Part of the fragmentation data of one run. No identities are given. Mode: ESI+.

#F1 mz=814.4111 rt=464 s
812.0861 (3.8)
796.6833 (3.2)
185.0764 (10.2)
184.0733 (100.0)
124.9996 (4.7)

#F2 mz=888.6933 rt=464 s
829.5582 (16.0)
809.6573 (5.9)
705.5785 (5.7)
626.5819 (3.6)
441.2843 (100.0)
431.3846 (26.6)
423.2723 (10.5)
405.2651 (11.3)
387.2570 (6.0)
377.2681 (10.0)
369.2407 (3.6)
359.2577 (11.9)
343.2634 (6.8)
265.2535 (6.6)
263.2359 (6.3)
184.0721 (5.6)
165.0906 (10.7)

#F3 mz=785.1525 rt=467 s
184.0738 (100.0)

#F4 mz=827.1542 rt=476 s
827.1634 (100.0)
824.5483 (3.4)
824.1225 (2.7)
808.6526 (1.3)
797.6187 (10.9)
767.6161 (7.0)
767.5916 (4.6)
766.5942 (13.3)
751.5615 (1.3)
643.6159 (8.8)
630.6488 (3.0)
618.6256 (4.5)
600.6038 (2.9)
392.3970 (2.3)
264.2671 (1.5)
184.0724 (37.9)
124.9949 (1.8)

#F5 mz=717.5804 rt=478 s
717.5824 (100.0)
715.3150 (5.6)
688.0503 (5.5)
576.5136 (2.5)
542.3231 (2.4)
445.1987 (1.1)
420.3318 (5.2)
420.3127 (3.2)
411.3177 (3.7)
393.2013 (2.1)
339.2858 (12.9)
264.2708 (6.8)
184.0748 (2.1)
162.9447 (1.3)

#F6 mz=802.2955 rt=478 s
799.1609 (4.1)
783.6719 (5.1)
185.0767 (4.0)
184.0736 (100.0)
125.0010 (5.0)

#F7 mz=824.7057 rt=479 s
822.0502 (5.0)
765.5962 (100.0)
764.5921 (13.3)
641.6020 (52.2)
640.6000 (12.2)
184.0734 (3.6)

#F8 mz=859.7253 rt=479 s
859.7208 (100.0)
801.6826 (83.2)
184.0734 (37.2)

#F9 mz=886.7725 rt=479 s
886.7738 (100.0)
827.6025 (10.3)
826.5537 (2.3)
815.7631 (1.3)
815.7061 (10.0)
703.5951 (2.7)
198.0888 (4.4)
184.0704 (1.9)
86.0990 (9.3)

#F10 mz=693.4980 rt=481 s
693.4993 (100.0)
633.4759 (34.3)
633.4382 (4.6)
603.5404 (11.6)
603.5150 (1.5)
377.2383 (9.7)
369.2263 (1.2)
339.3119 (1.7)
339.2866 (13.1)
339.2153 (3.4)
321.2104 (37.1)
313.2072 (5.4)
295.2095 (6.7)
295.1901 (4.4)
265.2502 (2.5)
247.2423 (1.9)

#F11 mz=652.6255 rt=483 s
652.6170 (100.0)
643.5450 (2.2)
643.5246 (19.9)
635.3960 (2.2)
634.6410 (10.8)
379.2899 (13.5)
266.3111 (1.4)
59.0738 (4.7)

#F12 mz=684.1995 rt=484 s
684.2017 (100.0)
682.0159 (1.5)
489.0572 (1.0)
429.0891 (29.4)
415.0326 (1.4)
400.9890 (2.0)
359.0264 (2.0)
355.0710 (11.7)
341.0185 (19.8)
324.9833 (1.0)
295.1051 (2.0)
281.0517 (4.0)
267.0007 (2.4)
221.0846 (5.8)
207.0312 (1.7)

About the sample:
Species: Homo sapiens
Study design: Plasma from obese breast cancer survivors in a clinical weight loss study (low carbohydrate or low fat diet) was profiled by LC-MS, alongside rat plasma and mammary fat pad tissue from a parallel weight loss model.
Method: QTOF positive mode
Material: plasma
Study: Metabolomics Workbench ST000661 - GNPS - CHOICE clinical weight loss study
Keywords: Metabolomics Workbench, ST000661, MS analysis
